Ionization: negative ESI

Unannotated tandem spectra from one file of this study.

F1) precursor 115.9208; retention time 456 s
99.9259 (2932),
115.9209 (10000)

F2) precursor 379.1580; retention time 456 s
99.9259 (1722),
100.9336 (109),
115.9208 (839),
116.9286 (2145),
202.0788 (356),
335.1693 (91),
361.1483 (69),
375.1268 (114),
379.1583 (10000)

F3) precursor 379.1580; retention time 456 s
379.1581 (10000)

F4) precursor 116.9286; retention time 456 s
114.9341 (495),
116.9286 (10000)

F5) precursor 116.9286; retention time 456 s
73.0295 (66),
99.9258 (261),
116.9288 (10000)

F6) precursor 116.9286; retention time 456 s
73.0296 (201),
99.9257 (286),
116.9287 (10000)

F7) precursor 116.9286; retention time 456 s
73.0295 (552),
99.9258 (320),
116.9287 (10000)

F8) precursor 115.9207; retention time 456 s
72.0173 (257),
99.9259 (358),
115.9208 (10000)

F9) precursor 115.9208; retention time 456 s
99.9257 (613),
115.9209 (10000)

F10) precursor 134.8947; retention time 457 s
99.9258 (452),
134.8948 (10000)

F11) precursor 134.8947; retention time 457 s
99.9258 (425),
134.8948 (10000)

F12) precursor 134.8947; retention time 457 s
66.0099 (382),
99.9259 (477),
134.8949 (10000)

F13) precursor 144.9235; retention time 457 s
144.9235 (10000)

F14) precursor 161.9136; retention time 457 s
115.9208 (10000),
161.9136 (9399)

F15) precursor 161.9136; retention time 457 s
115.9208 (10000),
161.9137 (9092)

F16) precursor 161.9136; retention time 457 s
115.9208 (10000),
161.9136 (9814)

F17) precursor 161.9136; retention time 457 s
115.9207 (10000),
161.9135 (9468)

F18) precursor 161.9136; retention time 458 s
115.9209 (9790),
161.9138 (10000)

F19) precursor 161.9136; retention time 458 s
115.9208 (10000),
161.9136 (9854)

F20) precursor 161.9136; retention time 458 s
115.9209 (9478),
161.9137 (10000)

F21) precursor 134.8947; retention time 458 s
134.8667 (161),
134.8949 (10000),
134.9222 (63)

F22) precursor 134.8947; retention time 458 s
99.9258 (51),
134.8950 (10000)

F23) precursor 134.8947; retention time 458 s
134.8683 (240),
134.8949 (10000),
134.9160 (67),
134.9217 (60),
134.9395 (53),
135.0428 (56)

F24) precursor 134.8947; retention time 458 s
134.8680 (283),
134.8948 (10000),
134.9158 (65),
135.0425 (79)

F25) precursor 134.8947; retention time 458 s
134.8679 (332),
134.8949 (10000),
135.0425 (155)

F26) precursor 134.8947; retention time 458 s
134.8677 (391),
134.8948 (10000),
135.0423 (146)

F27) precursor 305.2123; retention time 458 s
305.2123 (10000)

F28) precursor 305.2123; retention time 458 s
202.0788 (388),
277.2176 (579),
305.2128 (10000)

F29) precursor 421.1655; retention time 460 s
421.1656 (10000)

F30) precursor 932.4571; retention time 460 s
932.4572 (10000)

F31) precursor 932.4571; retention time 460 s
152.9962 (4092),
202.0788 (345),
227.0927 (234),
323.0807 (262),
429.1433 (418),
433.2367 (2566),
635.2891 (179),
704.3598 (428),
863.3878 (492),
932.4590 (10000)

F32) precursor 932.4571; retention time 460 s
152.9961 (4905),
429.1430 (533),
433.2364 (3083),
704.3583 (590),
863.3880 (628),
932.4581 (10000)

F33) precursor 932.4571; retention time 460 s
152.9961 (4622),
202.0788 (478),
429.1430 (590),
433.2362 (3201),
704.3583 (473),
863.3866 (633),
932.4576 (10000)

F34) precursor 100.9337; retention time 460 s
59.0138 (3986),
71.0138 (4628),
73.0295 (10000),
100.9336 (4864)

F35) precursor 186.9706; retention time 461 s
95.0139 (10000),
186.9706 (4919)

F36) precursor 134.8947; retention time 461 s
134.8671 (716),
134.8949 (10000),
135.0426 (109)

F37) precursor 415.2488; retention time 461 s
415.2488 (10000)

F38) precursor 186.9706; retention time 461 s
95.0139 (5840),
186.9707 (10000)

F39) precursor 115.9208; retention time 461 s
113.9263 (449),
115.9208 (10000)

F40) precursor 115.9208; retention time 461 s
99.9258 (440),
115.9209 (10000)

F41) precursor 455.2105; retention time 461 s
100.9336 (2463),
115.9208 (10000),
116.9290 (659),
172.9547 (1448),
202.0788 (693),
455.2106 (9414)

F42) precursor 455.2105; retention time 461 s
455.2105 (10000)

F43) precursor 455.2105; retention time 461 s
100.9336 (2717),
115.9208 (10000),
116.9286 (626),
172.9546 (1416),
202.0788 (285),
407.1899 (272),
455.2106 (8877)

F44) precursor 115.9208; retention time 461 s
99.9257 (401),
115.9207 (10000)

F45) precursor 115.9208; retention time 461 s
99.9257 (453),
115.9208 (10000)

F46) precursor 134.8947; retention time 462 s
134.8684 (200),
134.8949 (10000),
134.9158 (55),
134.9221 (66),
134.9398 (51)

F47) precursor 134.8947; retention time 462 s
134.8682 (246),
134.8949 (10000),
134.9158 (59),
134.9219 (65)

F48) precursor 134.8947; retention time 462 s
134.8681 (282),
134.8949 (10000),
134.9159 (62),
134.9218 (67),
134.9393 (56)

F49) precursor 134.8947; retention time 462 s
134.8678 (350),
134.8948 (10000),
135.0428 (88)

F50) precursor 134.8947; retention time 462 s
134.8659 (478),
134.8949 (10000),
135.0426 (107)

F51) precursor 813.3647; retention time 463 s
813.3646 (10000)

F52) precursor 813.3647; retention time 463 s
202.0788 (531),
349.1077 (1737),
351.1234 (2249),
481.1289 (764),
482.1372 (582),
498.1324 (559),
657.2132 (6758),
658.2183 (1127),
675.2244 (1220),
726.2836 (1128),
727.2914 (759),
744.2941 (10000),
745.2974 (1005),
795.3535 (523),
813.3646 (3308)

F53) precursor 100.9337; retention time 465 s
59.0139 (4244),
71.0139 (5541),
73.0295 (10000),
100.9337 (5198)

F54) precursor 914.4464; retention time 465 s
96.9698 (753),
152.9961 (10000),
433.2361 (2057),
914.4471 (7241)

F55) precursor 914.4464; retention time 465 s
96.9698 (689),
152.9961 (10000),
433.2362 (1891),
914.4471 (7192)

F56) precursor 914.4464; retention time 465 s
96.9698 (721),
152.9960 (10000),
433.2358 (1455),
914.4468 (7583)

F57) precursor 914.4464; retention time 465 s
152.9960 (10000),
433.2360 (3210),
914.4464 (5278)

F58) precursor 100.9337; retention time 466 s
55.0190 (4980),
59.0139 (7305),
71.0139 (5854),
73.0295 (10000),
100.9338 (3055)

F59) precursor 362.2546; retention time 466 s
362.2545 (10000)

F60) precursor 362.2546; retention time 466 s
61.9884 (10000),
202.0788 (2649)

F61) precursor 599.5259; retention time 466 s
599.5260 (10000)

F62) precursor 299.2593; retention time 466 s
299.2593 (10000)

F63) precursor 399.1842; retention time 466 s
397.1896 (442),
399.1842 (10000)

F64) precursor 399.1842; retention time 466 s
100.9337 (1628),
115.9209 (10000),
399.1850 (1892)

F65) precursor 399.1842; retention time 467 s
100.9336 (2649),
115.9208 (10000),
202.0788 (539),
399.1846 (2272)

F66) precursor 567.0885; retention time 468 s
567.0885 (10000)

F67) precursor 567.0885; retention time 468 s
149.0095 (965),
150.9889 (1532),
165.0404 (514),
202.0788 (1791),
208.9764 (1104),
225.0074 (1731),
266.9636 (1322),
282.9950 (4937),
299.0263 (10000),
301.0062 (790)

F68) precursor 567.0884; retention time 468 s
165.0408 (368),
202.0788 (487),
225.0076 (867),
282.9951 (1064),
299.0265 (10000),
300.0269 (429)

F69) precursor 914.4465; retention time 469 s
914.4466 (10000)

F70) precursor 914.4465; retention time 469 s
152.9961 (4624),
202.0788 (298),
411.1328 (284),
433.2364 (2164),
704.3589 (249),
845.3765 (238),
914.4478 (10000)

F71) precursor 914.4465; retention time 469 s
152.9961 (5195),
411.1325 (404),
433.2362 (3789),
704.3577 (466),
845.3763 (300),
914.4473 (10000)

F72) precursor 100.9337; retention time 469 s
59.0139 (4303),
71.0139 (4616),
73.0296 (10000),
100.9339 (7414)

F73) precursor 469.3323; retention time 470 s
469.3323 (10000)

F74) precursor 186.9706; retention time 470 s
95.0139 (5308),
186.9708 (10000)
